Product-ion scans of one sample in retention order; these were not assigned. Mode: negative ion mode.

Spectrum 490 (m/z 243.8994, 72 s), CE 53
61.9883 100
89.9265 4
109.9643 1
197.9077 2
243.8985 3

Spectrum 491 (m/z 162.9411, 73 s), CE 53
61.9884 100
91.9911 3
103.9543 2
107.0375 2
107.8573 2
116.9223 4
118.9939 10

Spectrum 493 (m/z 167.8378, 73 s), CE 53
51.0817 9
91.9918 15
94.0101 9
132.8692 100
143.8783 10

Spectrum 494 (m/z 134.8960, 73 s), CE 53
74.9707 11
89.1103 15
99.9268 77
134.8957 100

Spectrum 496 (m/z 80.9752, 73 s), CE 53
55.8733 86
58.0888 88
61.1207 100

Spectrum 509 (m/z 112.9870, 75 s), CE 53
68.9959 100
112.9871 4

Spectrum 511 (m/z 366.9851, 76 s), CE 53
68.9958 100
112.9871 52
182.9897 20
348.9745 2

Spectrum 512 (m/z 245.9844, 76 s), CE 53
61.9883 100
68.9958 1

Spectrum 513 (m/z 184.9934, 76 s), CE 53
68.9958 100
69.9992 5
113.9901 1
114.9913 22

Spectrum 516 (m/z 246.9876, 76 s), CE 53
61.9884 100
62.9855 12
62.9926 4
68.9958 2
91.9910 1

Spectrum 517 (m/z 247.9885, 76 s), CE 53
61.9884 95
63.9927 100
67.0191 2
68.9960 6
86.9979 3
91.9919 5
153.0998 3

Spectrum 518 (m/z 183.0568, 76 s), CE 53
68.9958 100
112.9871 42

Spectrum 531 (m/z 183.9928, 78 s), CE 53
68.9959 100
69.9992 50
112.9870 13
113.9903 26

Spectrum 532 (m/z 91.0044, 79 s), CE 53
51.2264 83
57.5483 80
64.2058 96
81.0440 81
83.0876 100

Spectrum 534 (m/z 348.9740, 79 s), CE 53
61.9883 2
68.9958 100
69.9993 18
79.9576 1
91.9933 2
96.9612 5
112.9872 21
113.9904 12
116.1454 1
182.9896 3
183.9927 3
226.7564 1

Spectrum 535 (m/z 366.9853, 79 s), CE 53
68.9958 100
69.9992 6
112.9870 13
113.9901 3
114.9911 11
182.9891 2
184.9935 2

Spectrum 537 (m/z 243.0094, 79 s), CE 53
59.0138 4
61.9882 4
65.9721 2
68.9958 100
112.9871 29
117.1324 2
182.9898 5

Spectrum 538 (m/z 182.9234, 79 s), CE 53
68.9958 100
112.9871 29

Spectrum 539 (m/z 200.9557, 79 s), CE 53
50.8011 35
61.9883 46
68.9959 100
79.3539 38
82.3774 34
102.4345 41
109.7314 37
113.2900 36
147.3198 39
173.6171 42
174.5356 38

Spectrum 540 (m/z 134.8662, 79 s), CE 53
68.9959 4
70.0934 1
91.9906 2
99.9269 14
134.8668 100

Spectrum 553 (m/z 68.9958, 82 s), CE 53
51.8505 94
53.7713 100

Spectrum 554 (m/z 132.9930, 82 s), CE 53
68.9959 100
112.9872 16

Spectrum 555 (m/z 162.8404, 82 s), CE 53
53.9618 1
61.9883 4
91.9901 1
93.0491 1
118.9939 4
160.9879 1
162.8405 100

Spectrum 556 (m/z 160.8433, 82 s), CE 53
97.1270 1
137.8396 1
160.8435 100

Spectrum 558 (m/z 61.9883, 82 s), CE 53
61.9884 100

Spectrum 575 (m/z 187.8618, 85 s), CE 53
61.9883 100
80.1014 1
91.9926 1
99.9270 3
132.1767 2
141.8695 53
159.8801 36
187.8620 5

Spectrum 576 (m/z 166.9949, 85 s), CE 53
68.9958 100
91.9914 2
132.8693 18
166.9952 4

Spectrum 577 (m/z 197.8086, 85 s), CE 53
61.9883 11
68.9957 4
160.8434 36
162.8405 100
197.8090 37

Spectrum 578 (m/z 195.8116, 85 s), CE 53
158.8480 2
160.8434 100
178.9049 1
195.8120 27

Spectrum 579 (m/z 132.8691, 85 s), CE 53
68.9958 100
112.9871 17
115.9221 1
132.8694 29

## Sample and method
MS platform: Thermo Q Exactive Orbitrap
Run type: blank
Project: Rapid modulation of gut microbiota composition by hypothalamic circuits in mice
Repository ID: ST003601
